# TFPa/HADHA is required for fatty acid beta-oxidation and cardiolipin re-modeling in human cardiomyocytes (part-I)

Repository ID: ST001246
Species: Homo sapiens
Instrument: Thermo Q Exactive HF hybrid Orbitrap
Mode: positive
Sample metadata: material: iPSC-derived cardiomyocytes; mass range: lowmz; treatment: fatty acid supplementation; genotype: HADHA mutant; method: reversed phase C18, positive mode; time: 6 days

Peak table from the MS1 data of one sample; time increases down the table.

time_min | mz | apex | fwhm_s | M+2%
6.21 | 687.574 | 3.9e5 | 4 | -
6.21 | 186.890 | 3.4e5 | 3 | -
6.21 | 393.290 | 3.3e5 | 8 | -
6.21 | 843.656 | 3.1e5 | 3 | -
6.21 | 758.569 | 3.0e5 | 3 | -
6.21 | 188.645 | 2.8e5 | 3 | -
6.21 | 188.891 | 2.6e5 | 3 | -
6.21 | 186.895 | 2.3e5 | 3 | -
6.21 | 613.555 | 2.1e5 | 4 | -
6.21 | 735.573 | 2.1e5 | 4 | -
6.21 | 784.524 | 1.9e5 | 2 | -
6.21 | 757.637 | 1.9e5 | 3 | -
6.21 | 759.637 | 2.7e5 | 4 | -
6.22 | 350.254 | 2.8e5 | 3 | -
6.23 | 773.654 | 1.8e6 | 3 | 13
6.23 | 784.585 | 1.2e6 | 4 | -
6.23 | 551.560 | 6.6e5 | 3 | -
6.23 | 663.454 | 6.3e5 | 4 | -
6.23 | 802.632 | 5.3e5 | 4 | -
6.23 | 813.682 | 4.8e5 | 4 | -
6.23 | 790.530 | 4.4e5 | 8 | 17
6.23 | 532.440 | 3.9e5 | 8 | -
6.23 | 493.408 | 3.7e5 | 10 | -
6.23 | 810.638 | 3.4e5 | 3 | -
6.23 | 313.274 | 2.6e5 | 3 | -
6.23 | 279.145 | 2.3e5 | 8 | -
6.23 | 637.661 | 2.3e5 | 3 | -
6.23 | 279.177 | 2.1e5 | 8 | -
6.23 | 184.073 | 1.9e5 | 4 | -
6.23 | 419.315 | 1.9e5 | 3 | -
6.23 | 847.690 | 1.7e5 | 4 | -
6.24 | 805.680 | 6.5e5 | 3 | -
6.24 | 200.074 | 4.2e5 | 28 | -
6.24 | 821.653 | 3.5e5 | 4 | -
6.24 | 575.504 | 3.3e5 | 4 | -
6.24 | 822.600 | 2.4e5 | 4 | -
6.24 | 751.561 | 1.8e5 | 3 | -
6.25 | 279.141 | 2.1e5 | 15 | -
6.26 | 638.572 | 7.2e5 | 4 | -
6.26 | 794.567 | 4.1e5 | 6 | -
6.26 | 798.540 | 3.0e5 | 9 | -
6.26 | 631.470 | 2.8e5 | 4 | -
6.26 | 680.619 | 1.9e5 | 3 | -
6.27 | 853.677 | 7.6e5 | 4 | 15
6.27 | 768.588 | 4.6e5 | 3 | -
6.27 | 862.630 | 4.2e5 | 4 | -
6.27 | 592.567 | 4.0e5 | 5 | -
6.27 | 694.635 | 1.6e5 | 4 | -
6.28 | 130.161 | 4.6e5 | 21 | -
6.28 | 614.548 | 2.7e5 | 4 | -
6.28 | 804.580 | 1.7e5 | 4 | -
6.28 | 196.179 | 1.7e5 | 5 | -
6.28 | 846.635 | 1.5e5 | 4 | -
6.28 | 799.638 | 7.6e5 | 5 | -
6.28 | 447.347 | 2.5e5 | 7 | -
6.28 | 214.031 | 2.1e5 | 10 | -
6.29 | 666.639 | 3.4e5 | 4 | -
6.29 | 210.314 | 1.5e5 | 4 | -
6.30 | 820.620 | 3.8e5 | 6 | -
6.30 | 124.087 | 3.5e5 | 15 | -
6.30 | 664.588 | 4.1e5 | 4 | -
6.30 | 279.177 | 1.9e5 | 3 | -
6.31 | 226.951 | 3.2e5 | 5 | -
6.31 | 326.223 | 1.8e5 | 8 | -
6.31 | 214.954 | 1.6e5 | 5 | -
6.32 | 636.556 | 1.4e6 | 4 | -
6.32 | 757.591 | 4.9e5 | 7 | -
6.32 | 216.923 | 2.3e5 | 4 | -
6.32 | 657.486 | 2.2e5 | 5 | -
6.32 | 779.575 | 2.0e5 | 4 | -
6.33 | 794.604 | 1.0e6 | 6 | -
6.33 | 696.650 | 4.4e5 | 4 | -
6.33 | 214.102 | 1.1e6 | 8 | -
6.34 | 437.345 | 6.1e5 | 26 | -
6.34 | 797.588 | 3.1e5 | 4 | -
6.34 | 464.374 | 2.6e5 | 11 | -
6.35 | 751.631 | 3.0e5 | 4 | -
6.35 | 196.159 | 2.0e5 | 24 | -
6.36 | 259.147 | 2.9e5 | 3 | -
6.37 | 802.572 | 1.7e6 | 5 | 16
6.37 | 862.630 | 1.6e6 | 4 | 15
6.37 | 1156.769 | 7.3e5 | 4 | -
6.37 | 824.554 | 4.8e5 | 7 | -
6.37 | 1134.787 | 2.8e5 | 4 | 23
6.38 | 866.664 | 5.6e5 | 9 | -
6.38 | 198.177 | 3.0e5 | 18 | -
6.38 | 310.312 | 1.9e5 | 4 | -
6.38 | 130.164 | 2.1e5 | 17 | -
6.39 | 638.656 | 1.4e6 | 5 | -
6.39 | 609.604 | 1.1e6 | 5 | -
6.39 | 1152.107 | 8.2e5 | 4 | 41
6.39 | 1130.126 | 7.9e5 | 3 | 38
6.39 | 141.389 | 7.5e5 | 5 | -
6.39 | 624.642 | 5.7e5 | 5 | -
6.39 | 141.392 | 5.0e5 | 4 | -
6.39 | 1130.753 | 4.0e5 | 3 | -
6.39 | 141.640 | 2.9e5 | 4 | -
6.39 | 163.165 | 2.3e5 | 4 | -
6.39 | 141.643 | 2.0e5 | 4 | -
6.39 | 680.703 | 1.8e5 | 4 | -
6.40 | 214.080 | 1.1e6 | 22 | -
6.40 | 279.152 | 4.1e5 | 5 | -
6.41 | 188.055 | 2.9e5 | 26 | -
6.41 | 775.640 | 1.2e6 | 7 | -
6.41 | 798.539 | 7.5e5 | 6 | -
6.41 | 623.620 | 4.0e5 | 5 | -
6.41 | 282.280 | 2.8e5 | 8 | -
6.42 | 641.511 | 8.5e5 | 5 | -
6.42 | 796.619 | 4.5e5 | 7 | -
6.42 | 603.522 | 3.6e5 | 5 | -
6.42 | 664.587 | 1.8e5 | 3 | -
6.43 | 214.034 | 2.0e5 | 4 | -
6.44 | 216.923 | 2.6e5 | 5 | -
6.44 | 259.147 | 2.5e5 | 7 | -
6.44 | 317.115 | 3.6e5 | 8 | -
6.44 | 187.058 | 3.2e5 | 25 | -
6.44 | 768.590 | 2.5e5 | 6 | -
6.44 | 686.606 | 1.9e5 | 3 | -
6.44 | 220.934 | 1.6e5 | 4 | -
6.45 | 413.266 | 1.8e6 | 6 | 3
6.45 | 226.951 | 4.1e5 | 5 | -
6.45 | 371.240 | 3.4e5 | 6 | -
6.45 | 323.197 | 3.0e5 | 18 | -
6.45 | 537.395 | 2.7e5 | 4 | -
6.45 | 210.084 | 1.5e5 | 2 | -
6.46 | 130.165 | 2.4e5 | 5 | -
6.46 | 464.373 | 2.4e5 | 7 | -
6.46 | 196.181 | 2.3e5 | 6 | -
6.46 | 265.144 | 2.2e5 | 7 | -
6.46 | 820.582 | 1.7e5 | 3 | -
6.46 | 326.223 | 1.6e5 | 5 | -
6.46 | 726.541 | 1.0e6 | 4 | 11
6.46 | 748.523 | 4.2e5 | 4 | -
6.46 | 491.443 | 2.5e5 | 3 | -
6.46 | 214.146 | 1.9e5 | 6 | -
6.46 | 211.194 | 1.6e5 | 3 | -
6.48 | 750.558 | 2.5e5 | 9 | -
6.48 | 663.575 | 2.1e5 | 4 | -
6.48 | 804.587 | 1.8e5 | 3 | -
6.49 | 667.527 | 6.7e5 | 4 | -
6.49 | 783.609 | 2.8e5 | 4 | -
6.49 | 279.141 | 2.1e5 | 6 | -
6.49 | 214.148 | 1.7e5 | 3 | -
6.50 | 774.538 | 6.9e5 | 4 | -
6.50 | 994.716 | 4.6e5 | 3 | -
6.50 | 130.161 | 3.9e5 | 12 | -
6.50 | 850.673 | 3.2e5 | 2 | -
6.50 | 435.322 | 2.2e5 | 6 | -
6.50 | 690.603 | 1.7e5 | 2 | -
6.50 | 568.566 | 2.0e5 | 4 | -
6.51 | 214.109 | 2.1e5 | 5 | -
6.51 | 279.145 | 2.1e5 | 6 | -
6.52 | 214.102 | 1.1e6 | 8 | -
6.52 | 786.600 | 1.7e5 | 8 | -
6.52 | 828.692 | 1.6e5 | 3 | -
6.52 | 208.913 | 1.6e5 | 6 | -
6.53 | 836.168 | 7.0e5 | 6 | -
6.54 | 768.591 | 6.2e5 | 4 | -
6.54 | 824.652 | 6.1e5 | 5 | -
6.54 | 851.638 | 5.5e5 | 6 | -
6.54 | 761.589 | 3.9e5 | 10 | -
6.54 | 972.734 | 1.7e5 | 4 | -
6.54 | 756.590 | 1.6e6 | 4 | 12
6.54 | 800.652 | 1.4e6 | 4 | 14
6.54 | 203.424 | 1.4e6 | 4 | -
6.54 | 203.668 | 1.1e6 | 4 | -
6.54 | 184.073 | 1.1e6 | 4 | -
6.54 | 820.583 | 8.8e5 | 6 | 18
6.54 | 706.575 | 7.6e5 | 4 | -
6.54 | 203.674 | 6.9e5 | 4 | -
6.54 | 780.589 | 5.0e5 | 4 | -
6.54 | 903.653 | 4.4e5 | 7 | -
6.54 | 866.663 | 3.7e5 | 4 | -
6.54 | 806.606 | 3.2e5 | 4 | -
6.54 | 125.000 | 1.8e5 | 2 | -
6.54 | 214.069 | 1.7e5 | 7 | -
6.55 | 304.208 | 3.3e5 | 3 | -
6.55 | 1014.303 | 2.5e5 | 3 | -
6.55 | 824.614 | 2.1e5 | 5 | -
6.55 | 1013.303 | 2.0e5 | 2 | -
6.55 | 734.570 | 1.9e5 | 4 | -
6.57 | 837.170 | 1.8e5 | 5 | -
6.58 | 196.914 | 5.9e5 | 5 | -
6.58 | 196.919 | 3.7e5 | 4 | -
6.58 | 197.165 | 2.7e5 | 5 | -
6.58 | 279.152 | 3.9e5 | 3 | -
6.58 | 192.138 | 3.3e5 | 193 | -
6.58 | 214.109 | 1.7e5 | 3 | -
6.60 | 822.659 | 7.3e5 | 3 | -
6.60 | 135.084 | 5.1e5 | 34 | -
6.60 | 636.556 | 4.9e5 | 5 | -
6.60 | 1146.325 | 4.1e5 | 4 | 86
6.60 | 825.621 | 2.5e5 | 4 | -
6.60 | 214.102 | 9.4e5 | 9 | -
6.60 | 894.625 | 2.3e5 | 3 | -
6.60 | 810.153 | 2.2e5 | 3 | -
6.60 | 142.996 | 1.7e5 | 3 | -
6.61 | 812.614 | 3.5e5 | 3 | -
6.61 | 893.625 | 2.0e5 | 3 | -
6.61 | 130.153 | 1.6e5 | 3 | -
